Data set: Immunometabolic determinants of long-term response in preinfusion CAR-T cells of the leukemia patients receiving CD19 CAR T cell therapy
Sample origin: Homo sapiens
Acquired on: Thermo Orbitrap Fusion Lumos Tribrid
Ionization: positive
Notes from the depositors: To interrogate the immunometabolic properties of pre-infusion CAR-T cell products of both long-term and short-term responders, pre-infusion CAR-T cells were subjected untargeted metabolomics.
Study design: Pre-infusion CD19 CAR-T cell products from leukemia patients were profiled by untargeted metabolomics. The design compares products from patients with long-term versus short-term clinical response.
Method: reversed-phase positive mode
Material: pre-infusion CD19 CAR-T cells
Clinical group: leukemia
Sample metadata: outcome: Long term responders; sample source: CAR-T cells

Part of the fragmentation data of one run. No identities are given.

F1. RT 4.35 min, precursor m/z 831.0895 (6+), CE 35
226.1184,5.3; 240.1339,2.6; 244.1293,2.4; 777.8949,3.3; 778.1455,3.0; 813.4138,3.0; 823.9348,4.0; 827.9211,3.5; 831.0901,100.0; 935.9759,2.5

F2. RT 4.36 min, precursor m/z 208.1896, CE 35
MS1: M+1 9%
71.0603,100.0; 84.9597,19.7; 102.9703,2.6; 110.1413,3.0; 121.0841,6.0; 138.1365,3.4; 156.9745,6.4; 174.9853,8.8; 184.9694,10.0; 208.1899,3.6

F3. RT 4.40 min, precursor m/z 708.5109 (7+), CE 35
699.2263,3.5; 699.5099,3.3; 708.5118,100.0; 774.2192,3.5; 788.2262,5.1; 788.4255,4.7; 811.0417,4.8; 887.9620,7.2; 888.4644,7.4; 902.3585,4.3

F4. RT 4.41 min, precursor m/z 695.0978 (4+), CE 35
178.2840,5.8; 199.1804,15.3; 368.1211,6.3; 508.7618,5.1; 621.3475,4.5; 658.3381,4.5; 658.5855,7.1; 690.5978,4.5; 695.0991,100.0; 851.4067,7.1

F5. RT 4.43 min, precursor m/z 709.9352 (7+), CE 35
661.3479,9.6; 661.5483,8.3; 707.5098,10.1; 709.9402,100.0; 810.4170,11.7; 810.5839,15.2; 810.7512,18.8; 810.9180,11.8; 830.9061,11.4; 831.4075,11.0

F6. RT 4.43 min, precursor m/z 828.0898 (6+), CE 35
213.0875,2.3; 226.1194,3.9; 240.1351,2.3; 773.9019,2.5; 825.2625,2.7; 825.4285,2.6; 828.1002,100.0; 830.9088,3.7; 831.4109,3.7; 936.4827,2.2

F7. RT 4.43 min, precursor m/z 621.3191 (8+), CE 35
618.9438,39.6; 619.0688,35.3; 619.1942,37.2; 619.3188,47.8; 621.3197,26.8; 694.6448,25.0; 694.7878,86.5; 694.9304,88.7; 695.0729,75.3; 695.2156,100.0

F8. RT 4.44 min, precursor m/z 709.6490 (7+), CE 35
661.3489,52.9; 661.5488,57.8; 707.3654,57.4; 707.5091,59.8; 810.4181,63.1; 810.5856,75.5; 810.7526,100.0; 810.9196,77.9; 830.9087,59.1; 831.4091,65.3

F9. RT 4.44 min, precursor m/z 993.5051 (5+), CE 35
178.2848,2.3; 213.0878,2.0; 226.1197,3.7; 240.1356,1.6; 244.1304,1.9; 972.5088,1.9; 989.9130,1.9; 990.1122,1.7; 990.5172,1.7; 993.5158,100.0

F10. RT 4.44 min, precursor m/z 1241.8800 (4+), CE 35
213.0874,2.0; 226.1192,3.7; 244.1298,2.0; 1237.3848,1.8; 1237.6354,1.8; 1241.8876,100.0; 1530.7904,1.8; 1531.1244,3.1; 1531.4591,3.4; 1531.7942,2.4

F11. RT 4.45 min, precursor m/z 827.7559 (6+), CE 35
178.2835,30.5; 213.0868,8.2; 226.1185,14.4; 240.1346,11.2; 810.7504,9.2; 825.2528,11.7; 827.7567,100.0; 830.9051,10.8; 831.4069,9.6; 935.9782,8.1

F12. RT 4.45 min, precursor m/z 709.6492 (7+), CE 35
178.2831,58.5; 656.1492,53.7; 661.9479,43.3; 707.5063,65.2; 707.6483,61.8; 707.7922,60.9; 810.7503,100.0; 810.9167,91.5; 811.0847,83.4; 831.4066,47.9

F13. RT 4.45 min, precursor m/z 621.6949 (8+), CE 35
618.9424,49.7; 619.0671,31.4; 619.1939,51.6; 619.3178,48.8; 694.6423,53.6; 694.7861,100.0; 694.9295,57.8; 695.0728,75.5; 695.2154,67.9; 695.3583,54.4

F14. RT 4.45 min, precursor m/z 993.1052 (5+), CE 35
178.2814,10.9; 213.0875,6.9; 226.1195,15.0; 240.1353,8.2; 244.1300,6.6; 972.5081,7.0; 989.9113,8.4; 990.1122,8.7; 993.1134,100.0; 1148.3427,6.5

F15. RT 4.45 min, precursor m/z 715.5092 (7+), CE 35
663.9529,21.7; 713.2243,20.8; 713.3666,28.9; 715.5120,100.0; 817.2542,25.9; 817.4227,27.5; 817.5884,27.2; 817.9223,20.4; 830.9076,31.4; 831.4078,27.5

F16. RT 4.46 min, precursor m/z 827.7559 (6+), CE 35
178.2816,53.6; 213.0870,88.1; 226.1189,100.0; 240.1344,68.7; 774.3972,64.3; 822.4021,54.8; 825.4249,53.7; 829.2606,61.8; 830.9039,92.0; 831.4070,99.3

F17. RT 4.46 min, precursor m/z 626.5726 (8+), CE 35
624.1967,47.1; 624.3210,35.6; 624.4473,25.0; 624.5715,28.5; 626.5737,26.7; 700.6463,29.8; 700.7905,100.0; 700.9336,74.0; 701.0765,56.3; 701.2194,52.0

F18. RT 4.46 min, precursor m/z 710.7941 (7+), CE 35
178.2859,56.8; 226.1192,74.2; 655.9498,69.3; 656.3541,67.7; 707.6512,78.8; 707.9374,89.6; 710.7964,65.9; 774.1524,79.1; 810.7540,68.6; 811.0884,100.0

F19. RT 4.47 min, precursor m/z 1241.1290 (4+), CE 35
213.0875,3.3; 226.1194,6.2; 1237.6354,3.3; 1237.8861,4.2; 1242.6381,100.0; 1242.8872,40.8; 1243.1379,13.0; 1243.3916,3.7; 1531.7905,4.9; 1532.1266,3.2

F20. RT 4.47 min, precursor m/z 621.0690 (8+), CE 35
619.0681,63.9; 619.1933,41.6; 619.3177,19.2; 619.4437,20.0; 694.7867,35.2; 694.9297,100.0; 695.0726,83.0; 695.2157,27.5; 695.3585,29.0; 695.5024,23.6

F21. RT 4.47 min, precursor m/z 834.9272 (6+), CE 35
178.2810,6.2; 226.1191,4.3; 240.1347,2.1; 244.1294,2.4; 830.9100,3.2; 832.2555,2.4; 832.4247,2.2; 832.5954,2.2; 834.9285,100.0; 935.9809,2.2

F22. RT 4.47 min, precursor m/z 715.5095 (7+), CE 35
713.2225,36.1; 713.3665,39.8; 713.5104,30.5; 715.5111,100.0; 817.2532,53.8; 817.4224,47.6; 817.5878,57.0; 817.7547,34.2; 830.9060,53.7; 831.4072,33.4

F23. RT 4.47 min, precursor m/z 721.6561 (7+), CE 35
721.6566,100.0; 829.9266,22.3; 830.0938,27.1; 830.2603,30.9; 830.4263,22.5; 831.9240,55.5; 832.0923,53.6; 832.2599,85.1; 832.4268,61.7; 832.5942,31.9

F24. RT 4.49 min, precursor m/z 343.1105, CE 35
144.0238,2.1; 146.0393,22.3; 164.0498,11.7; 173.0218,13.0; 191.0325,57.3; 209.0430,100.0; 227.0539,16.7; 325.0999,2.4; 343.1105,32.9

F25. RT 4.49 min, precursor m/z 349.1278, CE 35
170.0671,19.6; 195.0542,8.1; 197.0496,100.0; 215.0604,46.2; 239.1355,13.4; 266.1181,58.1; 284.1286,28.8; 293.1007,10.1; 311.1113,8.8; 329.1219,58.6

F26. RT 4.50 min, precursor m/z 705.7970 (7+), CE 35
569.2581,23.3; 705.8071,100.0; 774.0191,21.4; 788.2266,27.4; 788.4274,27.3; 788.6282,21.6; 886.3630,35.3; 887.9648,33.7; 888.4653,31.0; 888.9672,15.8

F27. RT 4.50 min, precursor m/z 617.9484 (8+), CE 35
569.2571,21.3; 617.9497,100.0; 657.0233,16.6; 689.7909,33.3; 689.9341,31.2; 690.0775,28.6; 690.2205,32.7; 706.8809,17.2; 707.0483,14.6; 707.2155,13.7

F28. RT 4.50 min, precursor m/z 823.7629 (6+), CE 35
178.2806,3.5; 226.1188,5.7; 820.7627,3.4; 823.7645,100.0; 886.3648,5.5; 887.9653,7.1; 888.4658,5.5; 888.9660,4.2; 916.8816,3.5; 985.2823,6.1

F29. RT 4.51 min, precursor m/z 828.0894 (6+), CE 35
178.2795,3.9; 178.2893,5.1; 226.1187,4.9; 244.1294,3.0; 825.0912,3.7; 828.0912,100.0; 831.4064,5.0; 831.9099,3.2; 935.9761,3.4; 936.4778,3.2

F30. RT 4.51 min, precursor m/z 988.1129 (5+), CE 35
178.2790,2.0; 178.2890,3.5; 226.1195,5.2; 244.1300,3.1; 984.7176,3.0; 988.1208,100.0; 1145.6060,5.8; 1145.8564,6.2; 1146.1077,6.6; 1146.3567,3.0
